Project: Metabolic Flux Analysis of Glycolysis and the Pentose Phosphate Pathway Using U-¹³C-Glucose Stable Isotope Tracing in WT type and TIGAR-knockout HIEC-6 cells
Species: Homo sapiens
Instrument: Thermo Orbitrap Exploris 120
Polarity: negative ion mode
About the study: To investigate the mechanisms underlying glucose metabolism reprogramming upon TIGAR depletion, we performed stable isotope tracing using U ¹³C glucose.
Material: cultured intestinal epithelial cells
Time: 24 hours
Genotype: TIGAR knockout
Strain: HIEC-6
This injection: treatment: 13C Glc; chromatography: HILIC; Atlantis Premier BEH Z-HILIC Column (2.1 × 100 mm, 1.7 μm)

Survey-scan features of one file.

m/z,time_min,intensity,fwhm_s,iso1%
100.0306,3.64,3.4e5,3,-
141.0169,3.65,1.5e6,4,-
105.0378,3.65,1.4e6,3,-
179.0561,3.65,1.1e6,4,-
101.0244,3.65,1.1e6,2,7
123.0484,3.65,9.8e5,4,-
167.0657,3.65,8.4e5,2,-
149.0551,3.65,4.8e5,5,-
132.9464,3.65,8.7e5,3,-
161.0455,3.65,6.0e5,2,-
76.0396,3.65,4.1e5,4,-
87.0087,3.65,2.7e5,5,-
244.0939,3.65,2.2e5,5,-
89.0429,3.66,1.8e6,3,-
85.0295,3.66,1.3e6,2,7
73.0295,3.66,3.6e5,5,-
143.0350,3.66,3.2e5,4,9
95.0138,3.66,2.6e5,4,-
131.0350,3.66,2.5e5,5,-
119.0350,3.66,6.5e5,2,7
90.0188,3.66,3.6e5,4,-
201.0255,3.68,5.6e5,9,-
118.0412,3.69,1.6e6,2,-
89.0429,3.69,1.2e6,2,-
328.9005,3.71,7.2e5,7,7
524.8544,3.71,3.3e5,7,14
624.8288,3.71,2.6e5,6,17
722.8060,3.71,2.2e5,7,25
128.0353,3.71,1.2e6,1,-
132.9464,3.71,1.2e6,5,-
333.9507,3.71,8.3e5,7,-
426.8774,3.71,4.5e5,8,15
310.9344,3.71,4.3e5,4,12
134.9434,3.71,4.0e5,8,-
430.9298,3.71,3.4e5,5,-
506.8882,3.71,2.9e5,6,-
590.8319,3.71,2.7e5,7,-
230.9234,3.71,2.5e5,7,-
454.9175,3.71,2.5e5,4,-
820.7833,3.71,2.2e5,6,24
842.8297,3.72,1.3e6,3,19
529.9046,3.72,1.0e6,5,19
784.7880,3.72,8.0e5,6,16
882.7648,3.72,6.8e5,5,-
588.8340,3.72,5.9e5,8,-
940.8066,3.72,5.4e5,4,-
688.8089,3.72,4.5e5,7,18
884.7633,3.72,4.5e5,5,-
332.9528,3.72,4.5e5,6,11
528.9068,3.72,4.2e5,5,-
942.8049,3.72,4.1e5,3,21
650.8716,3.72,3.5e5,3,18
982.7405,3.72,3.4e5,5,-
622.8314,3.72,3.2e5,7,-
720.8085,3.72,2.5e5,7,-
748.8486,3.72,2.4e5,4,32
818.7853,3.72,2.2e5,5,-
116.9285,3.72,2.1e5,3,-
632.8996,3.72,2.0e5,4,-
980.7415,3.72,3.8e5,5,-
604.8654,3.73,2.5e5,7,16
356.9411,3.73,2.4e5,4,-
826.8563,3.73,2.1e5,4,-
336.9710,3.73,1.4e6,6,-
431.9275,3.73,1.0e6,6,10
686.8110,3.73,9.5e5,7,15
532.9249,3.73,5.5e5,5,17
786.7862,3.73,4.3e5,6,25
408.9113,3.73,3.5e5,5,13
728.8789,3.73,3.3e5,5,22
434.9479,3.74,9.7e5,5,12
630.9020,3.74,4.7e5,5,-
128.0353,3.74,1.0e6,8,-
238.9939,3.75,8.2e5,5,-
130.0874,3.75,6.4e5,19,-
191.9838,3.75,5.9e5,4,-
238.9688,3.75,2.2e5,18,-
338.9690,3.75,2.0e5,5,-
157.9942,3.75,9.1e5,2,-
215.0335,3.75,8.5e5,3,-
118.0510,3.75,2.7e5,2,-
201.0255,3.76,6.2e5,4,-
89.0244,3.76,8.0e5,5,-
118.0510,3.76,4.1e5,1,-
116.0717,3.76,3.5e5,6,-
221.0307,3.77,8.4e5,2,6
89.0244,3.77,8.5e5,1,-
211.0823,3.77,7.9e5,2,9
201.0255,3.77,6.0e5,2,-
116.9286,3.77,5.6e5,2,-
119.0170,3.77,5.0e5,2,-
208.1190,3.77,4.3e5,2,11
190.9860,3.77,2.7e5,12,-
134.0472,3.78,2.0e5,14,-
141.0169,3.79,2.1e6,3,-
98.9491,3.81,4.2e5,8,-
85.0043,3.81,3.6e5,5,-
117.9287,3.82,3.2e5,2,-
154.9474,3.82,2.3e5,5,-
114.9493,3.82,2.0e5,5,-
236.9529,3.83,2.6e5,4,-
116.9725,3.84,4.2e5,2,-
141.0170,3.85,2.0e6,3,-
201.0255,3.85,6.5e5,4,-
163.8403,3.85,2.4e5,4,-
194.9058,3.86,1.8e6,4,-
195.9058,3.86,2.5e5,4,16
160.9355,3.87,3.4e5,4,-
235.9789,3.87,2.3e5,16,18
311.0241,3.88,9.7e5,2,-
201.0255,3.88,6.8e5,6,-
338.0431,3.88,6.6e5,1,12
132.0303,3.88,2.7e5,2,-
283.0807,3.88,2.3e5,1,-
247.1040,3.88,2.1e5,1,-
275.0473,3.88,2.0e5,2,-
158.9391,3.88,2.1e6,2,2
335.0685,3.88,1.8e6,6,-
322.0691,3.88,1.0e6,1,-
295.0501,3.88,1.0e6,1,7
313.0212,3.88,3.7e5,2,-
190.9860,3.88,2.6e5,7,-
163.8403,3.89,1.4e6,1,-
165.8373,3.89,1.2e6,2,-
167.8344,3.89,4.3e5,2,-
452.0069,3.89,3.5e5,2,-
611.1229,3.89,2.6e5,2,-
485.2027,3.89,1.3e6,3,13
499.1779,3.89,3.2e5,5,-
595.1487,3.89,2.5e5,1,-
1011.3246,3.90,2.8e5,1,-
392.9819,3.90,2.7e5,1,-
203.0866,3.90,1.9e6,1,-
789.2007,3.90,8.8e5,4,39
168.9894,3.90,3.5e5,11,-
1027.2973,3.90,3.1e5,1,-
191.9838,3.90,9.2e5,6,-
355.0276,3.90,5.1e5,5,-
516.1461,3.90,3.7e5,5,-
298.1296,3.90,2.3e5,7,-
173.0568,3.91,4.4e5,4,-
774.2292,3.91,3.4e5,5,-
165.0508,3.91,9.3e5,2,-
606.8522,3.91,4.3e5,3,-
136.0073,3.91,3.2e5,3,-
201.0709,3.92,2.0e6,3,-
354.0300,3.92,1.2e6,5,-
92.0345,3.92,1.2e6,5,-
236.8441,3.92,7.0e5,2,-
365.9548,3.92,3.7e5,1,-
93.9724,3.92,2.7e5,1,-
235.0755,3.92,2.6e5,2,-
320.0978,3.92,2.3e5,7,-
202.0743,3.92,8.0e5,2,-
237.3387,3.92,5.1e5,3,-
751.2430,3.92,3.2e5,3,-
236.8767,3.92,3.0e5,3,-
237.3059,3.92,2.8e5,3,-
791.1982,3.93,3.2e5,5,-
240.0844,3.93,2.5e5,4,-
128.0353,3.93,1.2e6,7,-
353.0323,3.93,1.1e6,5,-
335.0223,3.93,7.4e5,3,-
281.0983,3.93,5.6e5,2,-
339.0131,3.93,4.6e5,4,-
531.1098,3.93,4.5e5,4,-
116.0717,3.93,3.3e5,11,-
1011.3243,3.93,3.2e5,2,-
108.0294,3.94,6.3e5,4,-
338.0204,3.94,5.7e5,2,-
114.9493,3.94,5.6e5,5,-
757.2525,3.94,5.0e5,2,-
283.2643,3.94,2.9e5,7,-
236.8456,3.94,2.7e5,1,-
532.1076,3.94,6.8e5,4,47
209.1547,3.94,3.9e5,8,-
329.9857,3.95,2.1e6,3,-
773.2266,3.95,9.7e5,5,-
85.5790,3.95,5.0e5,2,-
85.4681,3.95,2.7e5,2,-
331.9827,3.95,9.0e5,5,-
319.0946,3.95,1.9e6,7,-
159.9392,3.95,4.4e5,8,-
392.9819,3.95,3.7e5,2,-
137.8919,3.95,3.3e5,3,-
595.1488,3.95,2.8e5,2,-
112.9225,3.95,2.6e5,6,-
253.1444,3.95,2.1e5,2,-
216.8537,3.96,6.4e5,6,-
452.0070,3.96,2.7e5,3,-
144.8664,3.96,2.3e5,2,-
451.0093,3.96,2.2e5,3,-
579.2077,3.96,2.2e5,2,-
141.0169,3.96,1.4e6,3,-
135.8948,3.96,8.2e5,6,-
167.8344,3.96,7.7e5,2,-
311.0240,3.96,5.9e5,3,10
168.8362,3.96,3.5e5,3,-
322.0691,3.97,1.7e6,2,8
170.8332,3.97,4.7e5,4,-
